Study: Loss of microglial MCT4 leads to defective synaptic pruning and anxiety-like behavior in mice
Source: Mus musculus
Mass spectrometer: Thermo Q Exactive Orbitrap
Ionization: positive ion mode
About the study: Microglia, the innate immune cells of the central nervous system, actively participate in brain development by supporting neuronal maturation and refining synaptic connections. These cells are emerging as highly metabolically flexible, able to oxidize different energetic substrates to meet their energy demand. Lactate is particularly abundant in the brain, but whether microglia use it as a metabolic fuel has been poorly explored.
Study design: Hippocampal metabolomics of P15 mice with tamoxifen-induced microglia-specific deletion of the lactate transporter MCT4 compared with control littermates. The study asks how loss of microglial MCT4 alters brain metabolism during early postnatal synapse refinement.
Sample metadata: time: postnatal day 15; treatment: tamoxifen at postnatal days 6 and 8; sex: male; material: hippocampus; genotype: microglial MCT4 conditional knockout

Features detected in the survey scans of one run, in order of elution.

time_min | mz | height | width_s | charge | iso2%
3.60 | 149.083 | 3.6e3 | 6 | - | -
3.60 | 135.079 | 2.6e3 | 4 | - | -
3.61 | 153.139 | 2.0e5 | 3 | - | -
3.61 | 358.217 | 2.9e4 | 8 | 1 | -
3.61 | 310.311 | 5.4e3 | 2 | - | -
3.61 | 366.374 | 3.2e3 | 4 | - | -
3.62 | 104.107 | 6.7e4 | 2 | - | -
3.62 | 80.948 | 5.4e4 | 4 | - | -
3.62 | 122.925 | 4.0e4 | 2 | - | -
3.62 | 79.990 | 3.4e4 | 2 | - | -
3.62 | 401.342 | 1.2e4 | 3 | - | -
3.62 | 290.847 | 9.5e3 | 2 | - | -
3.62 | 258.900 | 8.9e3 | 2 | - | -
3.62 | 84.619 | 6.4e3 | 3 | - | -
3.62 | 87.062 | 4.8e3 | 4 | - | -
3.62 | 312.326 | 3.8e3 | 2 | - | -
3.62 | 286.311 | 2.6e3 | 11 | - | -
3.64 | 105.046 | 7.2e3 | 6 | - | -
3.65 | 213.147 | 1.5e4 | 56 | 1 | -
3.65 | 821.529 | 7.0e3 | 4 | - | -
3.65 | 844.527 | 6.4e3 | 3 | - | -
3.65 | 815.539 | 5.4e3 | 5 | - | -
3.65 | 354.286 | 4.8e3 | 8 | - | -
3.65 | 89.617 | 4.7e3 | 3 | - | -
3.65 | 324.326 | 4.4e3 | 2 | - | -
3.65 | 820.076 | 2.7e3 | 3 | - | -
3.65 | 849.560 | 2.6e3 | 6 | - | -
3.65 | 87.399 | 2.6e3 | 2 | - | -
3.65 | 72.068 | 2.6e3 | 5 | - | -
3.65 | 523.359 | 2.6e3 | 3 | - | -
3.66 | 144.978 | 1.0e4 | 4 | - | -
3.66 | 144.989 | 9.9e3 | 5 | - | -
3.67 | 90.977 | 1.3e5 | 5 | - | -
3.67 | 84.045 | 7.5e4 | 8 | - | -
3.67 | 274.873 | 1.1e4 | 3 | - | -
3.67 | 258.900 | 8.3e3 | 3 | - | -
3.67 | 105.039 | 7.4e3 | 7 | - | -
3.67 | 702.215 | 6.8e3 | 3 | - | -
3.67 | 354.319 | 5.3e3 | 9 | - | -
3.67 | 155.155 | 4.7e3 | 3 | - | -
3.67 | 442.796 | 2.7e3 | 4 | - | -
3.67 | 87.092 | 2.7e3 | 7 | - | -
3.67 | 101.068 | 2.5e3 | 7 | - | -
3.67 | 276.872 | 2.4e3 | 7 | - | -
3.67 | 74.071 | 5.0e4 | 3 | - | -
3.68 | 226.159 | 3.1e3 | 7 | - | -
3.69 | 93.057 | 4.2e3 | 20 | - | -
3.69 | 170.089 | 2.9e3 | 7 | - | -
3.70 | 120.056 | 5.8e3 | 2 | - | -
3.71 | 140.082 | 3.4e4 | 2 | - | -
3.71 | 179.093 | 2.9e4 | 2 | - | -
3.71 | 148.087 | 4.9e3 | 3 | - | -
3.71 | 152.022 | 4.9e3 | 4 | - | -
3.71 | 375.215 | 4.0e3 | 4 | - | -
3.71 | 115.070 | 3.5e3 | 6 | - | -
3.72 | 338.342 | 6.2e4 | 3 | 1 | -
3.72 | 494.810 | 3.5e3 | 3 | - | -
3.72 | 410.848 | 2.8e3 | 6 | - | -
3.72 | 847.544 | 2.4e3 | 3 | - | -
3.73 | 798.542 | 2.7e4 | 8 | - | -
3.73 | 342.337 | 8.1e3 | 5 | - | -
3.73 | 800.549 | 3.7e3 | 5 | - | -
3.73 | 153.139 | 2.6e5 | 9 | - | -
3.73 | 90.977 | 1.2e5 | 2 | - | -
3.73 | 104.107 | 1.1e5 | 4 | 1 | -
3.73 | 114.066 | 7.5e4 | 4 | - | -
3.73 | 122.925 | 4.6e4 | 2 | - | -
3.73 | 79.990 | 3.3e4 | 6 | - | -
3.73 | 102.091 | 2.5e4 | 6 | - | -
3.73 | 771.576 | 7.9e3 | 4 | 2 | -
3.73 | 190.912 | 7.6e3 | 9 | - | -
3.73 | 744.554 | 6.8e3 | 5 | - | -
3.73 | 747.514 | 6.8e3 | 5 | - | -
3.73 | 206.886 | 6.1e3 | 4 | - | -
3.73 | 124.923 | 6.0e3 | 2 | - | -
3.73 | 156.042 | 4.7e3 | 3 | - | -
3.73 | 428.374 | 4.5e3 | 4 | - | -
3.73 | 856.581 | 4.3e3 | 3 | - | -
3.73 | 230.141 | 3.1e3 | 4 | - | -
3.73 | 144.991 | 3.1e3 | 8 | - | -
3.73 | 782.062 | 3.1e3 | 5 | - | -
3.73 | 81.393 | 3.1e3 | 7 | - | -
3.73 | 779.578 | 2.8e3 | 11 | - | -
3.73 | 244.264 | 2.8e3 | 10 | - | -
3.73 | 716.523 | 2.6e3 | 7 | - | -
3.73 | 836.518 | 2.4e3 | 4 | - | -
3.73 | 87.398 | 2.4e3 | 3 | - | -
3.73 | 89.953 | 2.4e3 | 7 | - | -
3.74 | 792.554 | 2.6e4 | 9 | - | -
3.74 | 750.544 | 2.4e4 | 6 | - | -
3.74 | 752.558 | 1.1e4 | 4 | 1 | -
3.74 | 89.617 | 4.9e3 | 5 | - | -
3.74 | 796.078 | 4.7e3 | 8 | - | -
3.74 | 858.599 | 4.1e3 | 3 | - | -
3.74 | 790.623 | 3.9e3 | 3 | - | -
3.75 | 731.543 | 4.0e3 | 2 | - | -
3.75 | 784.074 | 3.1e3 | 8 | - | -
3.75 | 397.325 | 2.6e3 | 4 | - | -
3.76 | 724.528 | 4.2e4 | 9 | 1 | 13
3.76 | 793.559 | 2.3e4 | 4 | - | -
3.76 | 788.523 | 9.4e3 | 8 | - | -
3.76 | 806.062 | 6.4e3 | 3 | - | -
3.76 | 813.618 | 5.1e3 | 3 | 1 | -
3.77 | 86.951 | 2.5e4 | 3 | - | -
3.77 | 746.510 | 1.9e4 | 3 | - | -
3.77 | 782.569 | 7.3e5 | 3 | 1 | 14
3.77 | 80.948 | 3.5e5 | 1 | - | -
3.77 | 804.553 | 1.7e5 | 2 | - | -
3.77 | 850.556 | 6.5e4 | 2 | - | -
3.78 | 382.837 | 7.2e5 | 1 | - | -
3.78 | 88.509 | 7.1e5 | 1 | - | -
3.78 | 104.107 | 4.1e5 | 2 | - | -
3.78 | 808.585 | 2.1e5 | 5 | 1 | -
3.78 | 108.081 | 2.0e5 | 2 | - | -
3.78 | 230.248 | 1.7e5 | 1 | - | -
3.78 | 810.601 | 1.6e5 | 3 | 1 | -
3.78 | 88.076 | 9.9e4 | 1 | - | -
3.79 | 136.112 | 7.7e5 | 2 | - | -
3.79 | 74.060 | 6.3e5 | 2 | - | -
3.79 | 339.904 | 3.0e5 | 2 | - | -
3.79 | 298.274 | 2.3e5 | 2 | - | -
3.79 | 165.114 | 2.2e5 | 2 | - | -
3.79 | 480.721 | 7.7e5 | 3 | 2 | -
3.79 | 359.819 | 7.6e5 | 2 | - | -
3.79 | 219.033 | 7.6e5 | 1 | - | -
3.79 | 185.007 | 7.4e5 | 3 | - | -
3.79 | 151.036 | 7.4e5 | 2 | - | -
3.79 | 393.740 | 7.0e5 | 3 | - | -
3.79 | 296.147 | 6.8e5 | 1 | - | -
3.79 | 431.756 | 6.7e5 | 3 | 2 | -
3.79 | 132.032 | 6.6e5 | 3 | - | -
3.79 | 86.097 | 6.4e5 | 2 | - | -
3.79 | 130.035 | 6.3e5 | 2 | - | -
3.79 | 105.954 | 5.9e5 | 1 | - | -
3.79 | 505.749 | 5.8e5 | 2 | - | -
3.79 | 300.920 | 5.8e5 | 1 | - | -
3.79 | 114.559 | 5.6e5 | 3 | - | -
3.79 | 420.764 | 5.4e5 | 1 | - | -
3.79 | 176.144 | 5.1e5 | 2 | - | -
3.79 | 563.777 | 5.0e5 | 2 | - | -
3.79 | 474.845 | 5.0e5 | 2 | - | -
3.79 | 127.967 | 4.9e5 | 3 | - | -
3.79 | 223.015 | 4.7e5 | 2 | - | -
3.79 | 142.984 | 4.7e5 | 2 | - | -
3.79 | 123.545 | 4.6e5 | 3 | - | -
3.79 | 126.956 | 4.0e5 | 4 | - | -
3.79 | 311.946 | 3.9e5 | 1 | - | -
3.79 | 134.530 | 3.8e5 | 3 | - | -
3.79 | 184.018 | 3.6e5 | 2 | - | -
3.79 | 415.261 | 3.4e5 | 4 | 2 | -
3.79 | 313.929 | 3.0e5 | 4 | - | -
3.79 | 100.510 | 3.0e5 | 3 | - | -
3.79 | 206.014 | 2.9e5 | 4 | - | -
3.79 | 164.991 | 2.7e5 | 3 | - | -
3.79 | 125.972 | 2.7e5 | 3 | - | -
3.79 | 806.570 | 2.5e5 | 4 | - | -
3.79 | 478.330 | 2.5e5 | 3 | - | -
3.79 | 69.994 | 2.2e5 | 3 | - | -
3.79 | 428.269 | 2.1e5 | 4 | - | -
3.79 | 155.974 | 2.0e5 | 5 | - | -
3.79 | 92.503 | 2.0e5 | 2 | - | -
3.79 | 167.986 | 1.9e5 | 4 | - | -
3.79 | 168.994 | 1.6e5 | 2 | - | -
3.80 | 430.748 | 7.7e5 | 3 | 2 | -
3.80 | 143.011 | 7.4e5 | 12 | - | -
3.80 | 171.006 | 7.4e5 | 4 | - | -
3.80 | 290.887 | 7.2e5 | 1 | - | -
3.80 | 178.027 | 7.0e5 | 3 | - | -
3.80 | 169.006 | 6.9e5 | 4 | - | -
3.80 | 188.958 | 6.9e5 | 2 | - | -
3.80 | 175.501 | 6.8e5 | 3 | - | -
3.80 | 310.948 | 6.8e5 | 2 | - | -
3.80 | 190.957 | 6.6e5 | 2 | - | -
3.80 | 119.523 | 6.5e5 | 3 | - | -
3.80 | 185.024 | 6.5e5 | 1 | - | -
3.80 | 491.713 | 6.3e5 | 2 | - | -
3.80 | 94.547 | 6.0e5 | 2 | - | -
3.80 | 162.472 | 5.9e5 | 1 | - | -
3.80 | 310.162 | 5.2e5 | 3 | - | -
3.80 | 405.824 | 5.1e5 | 2 | - | -
3.80 | 230.890 | 4.9e5 | 2 | - | -
3.80 | 315.942 | 4.8e5 | 1 | - | -
3.80 | 84.960 | 4.3e5 | 3 | - | -
3.80 | 163.491 | 4.3e5 | 4 | - | -
3.80 | 188.979 | 4.3e5 | 3 | - | -
3.80 | 167.982 | 4.3e5 | 3 | - | -
3.80 | 316.937 | 4.2e5 | 1 | - | -
3.80 | 117.028 | 4.1e5 | 2 | - | -
3.80 | 410.762 | 4.0e5 | 5 | - | -
3.80 | 143.061 | 3.6e5 | 3 | - | -
3.80 | 95.973 | 3.6e5 | 3 | - | -
3.80 | 174.002 | 3.6e5 | 4 | - | -
3.80 | 195.512 | 3.6e5 | 2 | - | -
3.80 | 242.022 | 3.4e5 | 3 | - | -
3.80 | 89.001 | 3.3e5 | 3 | - | -
3.80 | 324.925 | 3.0e5 | 1 | - | -
3.80 | 406.759 | 2.5e5 | 3 | - | -
3.80 | 142.959 | 2.5e5 | 4 | - | -
3.80 | 142.991 | 2.4e5 | 3 | - | -
3.80 | 145.981 | 2.4e5 | 5 | - | -
